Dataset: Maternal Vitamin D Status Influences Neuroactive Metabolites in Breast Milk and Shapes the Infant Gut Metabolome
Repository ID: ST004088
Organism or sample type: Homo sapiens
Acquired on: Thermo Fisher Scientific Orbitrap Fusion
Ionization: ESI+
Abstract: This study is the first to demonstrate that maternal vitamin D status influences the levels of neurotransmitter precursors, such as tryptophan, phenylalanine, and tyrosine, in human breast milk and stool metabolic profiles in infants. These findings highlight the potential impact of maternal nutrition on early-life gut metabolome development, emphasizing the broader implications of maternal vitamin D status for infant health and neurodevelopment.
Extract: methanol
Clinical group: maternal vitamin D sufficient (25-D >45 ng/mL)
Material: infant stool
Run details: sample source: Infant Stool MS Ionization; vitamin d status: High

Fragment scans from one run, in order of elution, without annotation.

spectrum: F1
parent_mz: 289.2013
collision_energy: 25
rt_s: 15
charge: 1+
mass_to_charge: [70.0899,100.8503,137.8935,148.9516,171.0133,183.1931,202.0777,227.2016]
h: [24,30,35,29,50,28,100,35]

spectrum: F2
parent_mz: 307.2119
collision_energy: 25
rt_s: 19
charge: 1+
mass_to_charge: [64.9914,79.9519,106.1446,139.8620,152.0268,153.0042,155.0189,163.0390,171.0140,172.0135,202.0777,223.1180,239.1129,240.1159,307.2119]
h: [2,2,2,2,2,2,16,3,100,3,7,9,43,4,45]

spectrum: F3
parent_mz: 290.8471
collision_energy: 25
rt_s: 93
mass_to_charge: [68.0880,74.9753,122.9244,202.0777,206.8860,207.0510,218.1967,223.0246]
h: [5,5,100,16,10,7,4,7]

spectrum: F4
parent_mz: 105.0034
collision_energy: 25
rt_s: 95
mass_to_charge: [58.0653,59.0731,60.0809,61.0843,105.0033]
h: [14,5,100,4,7]

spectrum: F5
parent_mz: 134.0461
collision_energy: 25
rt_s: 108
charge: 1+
mass_to_charge: [74.0236,88.0393,91.0583,116.0341,134.0447]
h: [100,75,2,10,11]

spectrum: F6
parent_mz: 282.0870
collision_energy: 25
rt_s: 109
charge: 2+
mass_to_charge: [73.0285,85.0285,97.0284,120.0656,123.0290,132.9579,138.0343,143.0189,147.0395,150.9340,153.0394,153.5409,162.0447,162.5464,174.0447,174.5462,174.9688,176.9689,183.0501,183.5510,184.0499,185.0294,186.9686,192.0554,192.5565,193.0547,198.9686,202.0777,203.0400,220.9743,221.0504,234.9898,245.0508,253.0004,262.9850,263.0612]
h: [17,9,10,6,6,5,14,15,14,5,10,5,18,6,19,6,47,12,62,20,5,6,8,100,20,9,7,10,18,6,5,12,4,10,4,12]

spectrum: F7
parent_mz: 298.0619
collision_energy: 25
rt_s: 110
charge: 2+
mass_to_charge: [85.0284,91.0390,97.0283,127.0389,139.0038,145.0492,163.0140,169.0141,173.5446,174.9688,176.9691,178.0197,179.0196,186.9691,190.0197,191.0201,198.5269,198.9691,199.0253,199.5273,200.0257,202.0777,207.5313,208.0303,209.0311,216.9794,234.9899,236.9902,238.6584,253.0007,255.0009,277.0009,295.0114,296.0147,300.0620,301.0590]
h: [71,15,41,43,10,37,12,14,14,75,16,17,11,20,35,18,15,14,65,12,31,27,11,42,25,21,100,16,10,76,10,44,95,16,21,12]

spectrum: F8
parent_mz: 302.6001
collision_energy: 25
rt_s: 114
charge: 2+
mass_to_charge: [81.6926,92.2662,102.0549,110.0963,124.3336,126.0548,130.8711,138.0549,139.8168,149.7208,161.0294,164.5471,173.5443,173.5527,179.0220,184.0456,202.0777,203.0401,203.5633,204.0864,212.5687,213.0699,219.4918,257.6235,263.0608,285.7131,306.5575,339.0828,408.1063,519.8655,537.6772]
h: [14,12,36,12,11,35,11,19,11,12,20,16,27,28,12,17,39,34,41,22,100,15,13,12,30,12,13,11,13,13,13]

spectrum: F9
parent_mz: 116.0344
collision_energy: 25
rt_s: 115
mass_to_charge: [70.0652]
h: [100]

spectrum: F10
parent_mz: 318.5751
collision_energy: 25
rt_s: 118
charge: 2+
mass_to_charge: [81.2591,92.1051,93.1316,93.8084,116.5271,126.0547,126.0599,135.4390,138.0547,144.0649,168.0656,169.0357,173.5464,174.9687,186.0759,202.0777,204.0867,234.9905,276.0168,295.0112,314.7788,371.2925,467.9129,526.2484]
h: [17,19,18,19,18,53,17,19,50,20,23,18,41,50,21,63,100,39,21,68,20,18,22,19]

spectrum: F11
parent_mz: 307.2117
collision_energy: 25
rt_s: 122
mass_to_charge: [84.0047,90.9017,98.8946,153.0036,155.0190,159.0496,171.0139,172.0137,202.0777,223.1180,239.1127,240.1143,253.1187,292.6812,303.1608,307.2118]
h: [2,2,2,4,19,2,100,10,7,5,49,5,4,2,2,51]

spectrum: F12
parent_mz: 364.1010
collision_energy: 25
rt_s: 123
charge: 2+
mass_to_charge: [85.0281,95.8745,129.0545,147.0645,149.0226,173.5398,173.5485,174.9689,178.9864,188.9845,191.0274,191.5278,199.9767,200.0331,200.9845,201.0328,202.0777,212.9844,218.9947,224.9846,226.9995,230.9949,257.7878,259.9982,261.0058,273.0052,274.0131,275.0206,279.0157,287.0197,291.0166,295.0110,305.0311,316.3532,346.0341,382.6665]
h: [9,6,8,7,9,13,12,34,6,34,11,7,15,23,100,9,18,10,15,8,9,7,7,16,61,24,19,10,19,11,15,12,12,7,9,7]

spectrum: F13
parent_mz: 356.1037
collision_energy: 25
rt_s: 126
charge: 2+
mass_to_charge: [85.0284,111.0440,129.0547,147.0652,173.5455,174.0244,174.9688,175.0252,182.5315,183.0301,183.0407,184.0304,184.0494,188.9839,192.0354,192.0467,192.5481,193.0356,200.9845,202.0777,202.9847,218.9950,237.0059,247.0540,248.0541,256.0592,257.0588,261.0058,265.0644,266.0644,273.0053,274.0818,279.0163,281.0166,305.0307,365.0535]
h: [23,22,47,29,16,14,49,27,12,64,15,45,25,13,71,53,12,76,63,21,12,42,11,38,12,34,16,39,31,15,36,15,100,28,12,25]

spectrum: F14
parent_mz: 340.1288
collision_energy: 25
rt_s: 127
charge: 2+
mass_to_charge: [84.9829,85.0287,96.2780,126.0548,138.0546,143.0449,157.0346,157.9786,158.0499,158.5514,167.0551,167.5566,168.0542,168.0650,169.0346,176.0605,176.5613,177.0593,177.0683,186.0760,187.0458,191.2998,202.0777,204.0867,222.0969,231.0789,231.5801,240.0841,247.0666,249.0893,249.5909,250.0908,258.0948,258.5970,480.9323,677.1172]
h: [3,5,3,5,7,4,4,3,16,5,57,7,5,4,8,100,19,8,4,8,8,3,10,17,6,9,4,13,8,13,5,4,16,4,3,4]

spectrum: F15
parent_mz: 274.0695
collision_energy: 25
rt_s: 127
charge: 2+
mass_to_charge: [73.0286,75.0440,83.0491,85.0284,97.0284,99.0440,111.0440,113.0599,127.0612,128.0453,129.0546,139.0390,147.0652,161.0293,173.5452,174.0362,174.9688,175.0253,176.9690,183.0414,183.0651,184.0302,188.9843,192.0466,193.0357,193.0545,200.9844,202.0777,202.9846,212.9846,218.9951,220.9953,239.0070,239.0217,239.0919,279.0167]
h: [10,55,71,32,10,11,100,8,31,21,67,10,9,9,14,9,29,9,10,22,29,17,11,46,16,9,31,15,16,8,27,15,8,14,8,15]

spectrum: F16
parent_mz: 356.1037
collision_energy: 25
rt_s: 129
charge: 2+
mass_to_charge: [83.0490,85.0285,111.0440,129.0546,147.0653,173.5475,174.9687,175.0250,176.0220,183.0296,184.0304,184.5320,185.0275,190.9842,192.0361,192.0465,193.0356,194.0333,200.9843,202.0777,202.9846,218.9953,220.9955,239.0065,239.0199,247.5566,248.0539,257.0597,261.0057,263.0053,266.0639,274.0803,275.0699,279.0166,281.0169,347.0430]
h: [14,20,34,64,42,12,19,52,12,20,83,16,18,13,16,21,100,19,32,31,19,29,12,15,14,13,24,45,26,17,18,17,16,30,54,13]

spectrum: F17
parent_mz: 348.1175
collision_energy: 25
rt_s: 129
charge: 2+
mass_to_charge: [80.7517,85.0283,96.0307,97.1057,151.6098,158.9968,166.0385,173.5450,175.0439,175.0523,175.5459,176.0603,179.9059,184.0492,184.0582,184.5510,200.9844,202.0777,203.0224,221.8314,257.0778,266.0837,266.5870,610.1537,666.5950]
h: [4,5,3,3,3,5,8,8,49,8,4,6,3,100,15,13,7,11,4,3,6,15,6,4,4]

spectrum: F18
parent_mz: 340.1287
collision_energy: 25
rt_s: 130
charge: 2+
mass_to_charge: [89.2888,107.0459,111.0071,114.4160,158.0500,158.5511,167.0553,167.0625,167.5556,173.5456,176.0605,176.5614,177.0592,177.0691,177.9687,187.0448,202.0777,240.0844,240.5866,249.0893,258.0948,258.5963,259.0971,392.0333,477.8718]
h: [7,7,6,7,16,11,39,9,8,13,100,43,11,8,7,11,22,27,7,19,9,20,8,7,7]

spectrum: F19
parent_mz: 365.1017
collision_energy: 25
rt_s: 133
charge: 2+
mass_to_charge: [91.0844,116.6710,118.0621,150.9307,174.9689,186.9680,188.9846,192.0276,198.9688,199.9765,200.9845,201.0329,201.9872,202.0305,202.0777,202.9999,204.0869,212.9843,217.9883,218.9949,227.0002,259.9978,260.1073,261.0057,266.8286,273.0049,274.0132,275.0201,279.0165,287.0209,291.0163,305.0321,346.0345,347.0389,365.1063,518.6286]
h: [5,5,5,6,19,6,26,12,8,11,100,13,8,16,17,7,6,7,8,7,6,14,6,60,6,12,11,8,6,10,17,14,7,6,15,5]

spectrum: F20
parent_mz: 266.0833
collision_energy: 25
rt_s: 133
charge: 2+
mass_to_charge: [73.0284,75.0440,85.0284,94.8076,111.0442,129.0545,132.0766,132.9581,144.0656,146.0412,146.9736,147.0304,153.0306,158.9963,160.9530,162.0358,166.0383,173.5469,174.9687,175.0439,175.0527,175.5455,176.0517,176.9845,178.9637,184.0492,184.5509,185.0574,200.9843,202.0777,202.9847,203.0228,218.9953,239.0203,246.9902,248.0767]
h: [11,13,16,5,10,13,7,12,8,6,6,5,10,10,12,6,8,7,24,49,13,12,7,6,9,100,16,8,17,11,12,18,12,6,8,6]

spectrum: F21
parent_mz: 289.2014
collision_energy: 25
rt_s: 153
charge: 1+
mass_to_charge: [60.0690,150.9455,153.0031,171.0139,202.0777,250.9937,281.9475]
h: [27,25,32,52,100,31,34]

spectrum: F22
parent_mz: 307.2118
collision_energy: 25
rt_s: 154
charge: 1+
mass_to_charge: [122.9065,153.0036,153.0788,155.0189,171.0139,172.0138,196.8706,202.0777,221.1023,223.1178,239.1129,240.1143,307.2118]
h: [2,4,2,17,100,8,2,6,3,8,49,4,49]

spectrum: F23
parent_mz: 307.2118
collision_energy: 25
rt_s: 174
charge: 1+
mass_to_charge: [65.8955,137.0083,150.9416,150.9525,153.0034,155.0191,171.0140,172.0136,180.0772,201.8983,202.0777,221.1023,223.1180,227.2652,239.1129,240.1122,289.2012,290.2040,307.2117]
h: [2,3,3,2,29,21,100,7,2,2,6,19,12,2,40,4,18,3,43]

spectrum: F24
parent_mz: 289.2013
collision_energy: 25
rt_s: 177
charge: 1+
mass_to_charge: [72.0808,120.9773,139.0059,161.0919,171.0133,176.9582,196.8542,202.0777]
h: [55,33,37,38,69,55,35,100]

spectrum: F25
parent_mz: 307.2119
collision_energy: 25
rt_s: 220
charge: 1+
mass_to_charge: [116.8607,129.0180,137.0086,150.9312,150.9373,153.0034,154.0029,155.0192,171.0140,172.0136,202.0777,221.1024,223.1183,239.1129,240.1141,256.9835,289.2014,290.2043,307.2118]
h: [2,2,3,3,3,29,3,22,100,7,7,20,11,35,5,2,18,3,45]

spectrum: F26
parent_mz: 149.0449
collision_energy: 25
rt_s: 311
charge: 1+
mass_to_charge: [65.0387,66.0821,84.0446,95.0493,97.0077,102.0550,103.0389,103.0542,107.9506,111.0443,121.0283,121.0397,125.9611,133.8771,143.8505,146.0176]
h: [56,28,62,33,58,46,45,59,37,27,100,54,63,28,25,26]

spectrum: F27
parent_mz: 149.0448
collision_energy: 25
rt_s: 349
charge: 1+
mass_to_charge: [65.0387,84.0445,91.0203,97.0077,103.0386,105.0702,107.9505,121.0280,121.0395,125.9609,130.9662,131.0491,149.0443]
h: [61,82,33,54,67,40,70,100,63,80,82,40,81]

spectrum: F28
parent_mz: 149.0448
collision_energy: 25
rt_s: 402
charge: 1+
mass_to_charge: [65.0386,71.9293,72.0239,73.0650,84.0444,87.0440,89.9399,91.0575,94.9032,97.0076,103.0388,107.9505,121.0283,121.0395,125.9608,130.9661,131.0493,132.0768,149.0447]
h: [69,37,27,31,34,25,41,43,33,58,52,100,91,51,49,75,39,30,69]

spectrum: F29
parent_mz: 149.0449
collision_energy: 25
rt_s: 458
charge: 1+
mass_to_charge: [65.0386,65.9964,71.9293,91.0574,93.0698,97.0078,103.0390,105.0699,107.9507,111.0439,113.9638,116.9719,120.0236,121.0284,121.0396,125.9610,130.9663,149.0446]
h: [64,33,33,49,44,53,43,33,78,33,35,32,35,100,46,51,81,89]

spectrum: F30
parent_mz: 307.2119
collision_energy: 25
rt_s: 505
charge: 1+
mass_to_charge: [137.0086,150.9180,150.9317,150.9386,153.0033,154.0033,155.0127,155.0190,171.0139,171.8493,172.0137,195.0756,202.0777,221.1025,222.1026,223.1179,239.1129,240.1140,289.2016,307.2119]
h: [4,4,4,3,31,3,3,26,100,3,9,3,10,16,4,11,43,3,19,44]

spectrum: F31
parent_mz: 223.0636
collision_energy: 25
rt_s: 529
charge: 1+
mass_to_charge: [60.8918,82.0653,100.0289,110.0604,113.9640,120.0807,138.0549,148.1122,149.0231,149.1149,155.9747,159.9690,194.1174,200.9730,202.0777,209.9370,223.0636]
h: [14,31,15,32,21,25,54,36,31,19,18,29,45,20,42,15,100]

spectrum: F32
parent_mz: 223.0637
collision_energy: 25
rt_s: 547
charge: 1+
mass_to_charge: [82.0653,110.0603,111.9111,113.9636,127.0386,138.0550,141.9582,148.1121,149.0235,150.9352,150.9868,155.9747,172.2208,177.9565,194.1176,200.9726,202.0777,223.0638]
h: [26,30,14,36,15,48,21,38,23,17,14,28,14,29,37,23,45,100]

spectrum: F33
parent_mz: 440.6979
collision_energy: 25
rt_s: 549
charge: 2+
mass_to_charge: [95.4780,111.6520,116.7669,126.0549,135.3498,138.0549,143.7513,144.0654,168.0656,173.5471,186.0762,191.5766,202.0777,212.1223,240.8787,283.2275,301.1398,329.1358,366.4536,369.1794,422.6896,431.6939,435.4955,445.2031,504.3885,538.7615,677.3105]
h: [5,7,7,35,8,100,8,29,21,17,28,9,31,9,9,10,16,11,12,11,17,76,11,14,10,12,45]

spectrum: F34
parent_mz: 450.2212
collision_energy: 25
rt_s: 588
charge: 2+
mass_to_charge: [94.1039,103.4737,106.8440,110.0968,116.0706,119.8770,126.0549,138.0549,143.7035,144.0654,150.9184,150.9310,150.9379,150.9445,151.8444,173.5469,186.0758,197.9084,202.0777,202.0940,204.0865,205.0876,208.5788,233.5886,300.1560,303.9094,397.2073,416.4305,599.4344,650.1858]
h: [10,13,17,14,23,16,64,31,18,38,20,29,26,17,16,30,55,27,70,19,100,21,20,26,33,18,28,22,26,24]

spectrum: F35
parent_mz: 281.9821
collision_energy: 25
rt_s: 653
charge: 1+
mass_to_charge: [62.0760,63.8960,198.1993,202.0777,259.8935]
h: [29,27,27,100,33]

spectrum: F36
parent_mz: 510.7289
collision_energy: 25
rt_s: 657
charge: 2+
mass_to_charge: [119.1041,124.5177,124.5386,126.0551,130.3286,131.9507,132.3672,135.6343,151.9979,173.5400,173.5490,176.3048,199.1794,202.0777,202.7074,204.0865,208.8315,213.1233,262.9623,270.1445,299.9149,437.6998,438.2068]
h: [18,20,18,59,21,20,19,18,20,60,84,23,25,90,24,54,26,100,27,37,27,49,33]

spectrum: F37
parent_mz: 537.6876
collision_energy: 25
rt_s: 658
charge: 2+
mass_to_charge: [119.2044,126.0549,130.0655,130.3347,136.7640,137.3168,145.7779,150.9381,153.6850,155.1778,166.4195,173.5414,173.5488,186.0758,202.0777,217.9532,218.8570,262.0167,292.5995,333.1101,345.1104,384.6292,387.8161,393.6357,394.1378,404.6383,405.1431,412.4634,422.2838,442.1632,442.6631,443.1688,464.6616,465.1626,465.6631,928.3105]
h: [8,10,17,8,8,9,8,13,8,9,10,12,13,13,29,10,9,12,21,18,14,13,13,73,19,15,21,11,12,46,17,12,100,60,61,17]

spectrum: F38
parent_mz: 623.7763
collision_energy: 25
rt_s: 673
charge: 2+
mass_to_charge: [116.0705,122.6317,126.0547,151.2313,158.2996,159.8820,161.0155,164.3997,164.4459,173.5456,202.0777,204.0863,243.6803,297.1875,302.3045,302.7580,305.8934,324.1567,325.9198,336.1583,363.5114,394.8377,402.6317,550.7504,551.2489,755.2938]
h: [100,11,30,13,14,16,13,16,12,35,50,32,15,15,16,14,18,20,15,20,17,15,16,52,20,20]

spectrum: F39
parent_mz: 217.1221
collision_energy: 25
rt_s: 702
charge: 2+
mass_to_charge: [81.0698,81.3082,84.0581,85.0284,86.9899,92.6967,105.0005,108.9879,109.0648,109.1014,144.1017,151.9404,153.9367,162.1124,173.0805,173.5438,173.5518,176.9715,194.9827,202.0777,244.1545,256.1544,265.8957,270.1698,283.5928,312.2172,313.2211,393.5861,404.1596]
h: [17,10,9,79,32,9,30,11,15,13,13,9,24,59,10,32,9,11,12,30,17,16,10,22,11,100,31,10,9]

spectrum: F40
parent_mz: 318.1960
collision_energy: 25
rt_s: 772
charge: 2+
mass_to_charge: [89.0597,96.8923,107.0779,122.5157,133.0861,142.3902,173.5441,177.1124,179.7945,202.0777,224.9577,241.0978,256.0974,260.7922,283.1079,284.0945,289.3470,301.1182,332.1732,477.4516,543.7330,598.1498]
h: [100,22,19,25,30,21,44,23,21,61,25,32,32,20,75,21,21,34,24,22,22,21]
